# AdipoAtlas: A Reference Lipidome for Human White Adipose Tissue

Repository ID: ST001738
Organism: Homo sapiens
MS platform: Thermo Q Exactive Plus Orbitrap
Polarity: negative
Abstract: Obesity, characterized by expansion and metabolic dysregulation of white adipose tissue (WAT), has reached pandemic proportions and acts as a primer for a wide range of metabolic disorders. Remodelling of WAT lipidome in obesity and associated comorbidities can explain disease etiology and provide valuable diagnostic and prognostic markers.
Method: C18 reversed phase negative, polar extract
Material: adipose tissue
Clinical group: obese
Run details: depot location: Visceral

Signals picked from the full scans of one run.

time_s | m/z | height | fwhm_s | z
30 | 159.887 | 3.5e5 | 2 | -
30 | 224.909 | 1.8e5 | 2 | -
30 | 196.885 | 1.4e5 | 4 | -
30 | 324.846 | 1.3e5 | 6 | -
30 | 161.885 | 1.3e5 | 7 | -
30 | 161.884 | 7.8e4 | 5 | -
31 | 424.783 | 1.3e6 | 3 | 1
31 | 628.719 | 1.1e6 | 2 | 1
31 | 340.854 | 1.0e6 | 2 | -
31 | 264.874 | 9.0e5 | 3 | -
31 | 187.942 | 8.8e5 | 3 | -
31 | 321.872 | 8.5e5 | 2 | -
31 | 187.929 | 8.2e5 | 5 | -
31 | 249.978 | 8.1e5 | 4 | -
31 | 143.939 | 8.0e5 | 5 | -
31 | 325.854 | 8.0e5 | 4 | -
31 | 163.929 | 7.6e5 | 3 | -
31 | 280.869 | 7.5e5 | 3 | -
31 | 136.910 | 7.4e5 | 23 | -
31 | 406.793 | 7.0e5 | 3 | -
31 | 103.920 | 6.9e5 | 2 | -
31 | 100.905 | 6.7e5 | 5 | -
31 | 103.949 | 6.7e5 | 3 | -
31 | 309.864 | 5.0e5 | 2 | -
31 | 101.952 | 4.9e5 | 3 | -
31 | 148.919 | 4.8e5 | 3 | -
31 | 333.859 | 4.8e5 | 5 | -
31 | 260.863 | 4.7e5 | 2 | -
31 | 305.860 | 4.6e5 | 3 | -
31 | 121.029 | 3.9e5 | 6 | 1
31 | 203.937 | 3.9e5 | 2 | -
31 | 453.786 | 3.2e5 | 3 | -
31 | 626.723 | 3.2e5 | 2 | 1
31 | 240.911 | 3.2e5 | 2 | -
31 | 486.784 | 3.0e5 | 3 | -
31 | 145.931 | 2.9e5 | 3 | -
31 | 394.793 | 2.8e5 | 2 | -
31 | 163.941 | 2.8e5 | 3 | -
31 | 421.797 | 2.6e5 | 3 | -
31 | 194.924 | 2.5e5 | 3 | -
31 | 774.649 | 2.4e5 | 2 | -
31 | 422.788 | 2.4e5 | 3 | -
31 | 407.791 | 2.3e5 | 2 | -
31 | 232.932 | 2.3e5 | 3 | -
31 | 142.896 | 2.2e5 | 5 | -
31 | 312.860 | 2.2e5 | 3 | -
31 | 340.835 | 2.2e5 | 5 | -
31 | 339.857 | 2.2e5 | 3 | 1
31 | 332.868 | 2.2e5 | 2 | -
31 | 290.873 | 2.1e5 | 2 | -
31 | 239.903 | 2.1e5 | 4 | -
31 | 351.853 | 2.1e5 | 3 | -
31 | 776.650 | 2.1e5 | 2 | -
31 | 438.835 | 2.1e5 | 2 | -
31 | 349.867 | 2.0e5 | 2 | -
31 | 294.869 | 2.0e5 | 2 | -
31 | 250.858 | 2.0e5 | 2 | -
31 | 348.859 | 2.0e5 | 2 | -
31 | 444.786 | 2.0e5 | 2 | -
31 | 325.833 | 1.9e5 | 7 | -
31 | 226.054 | 1.9e5 | 14 | -
31 | 499.778 | 1.8e5 | 3 | -
31 | 586.709 | 1.8e5 | 3 | -
31 | 386.841 | 1.7e5 | 5 | -
31 | 846.579 | 1.7e5 | 2 | -
31 | 263.866 | 1.7e5 | 2 | -
31 | 100.933 | 1.6e5 | 2 | -
31 | 316.870 | 1.6e5 | 2 | -
31 | 104.928 | 1.6e5 | 3 | -
31 | 205.936 | 1.5e5 | 3 | -
31 | 412.784 | 1.5e5 | 2 | -
31 | 278.853 | 1.4e5 | 2 | -
31 | 263.858 | 1.4e5 | 2 | -
31 | 632.715 | 1.4e5 | 2 | -
31 | 344.853 | 1.3e5 | 5 | -
31 | 303.861 | 1.2e5 | 3 | -
31 | 254.866 | 1.2e5 | 3 | -
31 | 599.716 | 1.2e5 | 2 | -
31 | 179.936 | 1.1e5 | 2 | -
31 | 161.926 | 1.1e5 | 2 | -
31 | 245.984 | 1.1e5 | 3 | -
31 | 118.041 | 1.1e5 | 7 | -
31 | 150.916 | 1.1e5 | 2 | -
31 | 323.859 | 1.1e5 | 3 | -
31 | 479.711 | 1.0e5 | 3 | -
31 | 478.798 | 1.0e5 | 2 | -
31 | 178.904 | 9.8e4 | 9 | -
31 | 236.926 | 9.6e4 | 3 | -
31 | 311.862 | 9.5e4 | 3 | -
31 | 205.923 | 9.0e4 | 3 | -
31 | 101.941 | 8.9e4 | 2 | -
31 | 342.852 | 8.9e4 | 2 | -
31 | 298.856 | 8.8e4 | 3 | -
31 | 291.872 | 8.6e4 | 3 | -
31 | 157.931 | 8.5e4 | 3 | -
31 | 451.791 | 8.4e4 | 3 | -
31 | 210.876 | 8.3e4 | 3 | -
31 | 149.937 | 8.0e4 | 3 | -
31 | 134.914 | 8.0e4 | 2 | -
31 | 247.983 | 7.3e4 | 3 | -
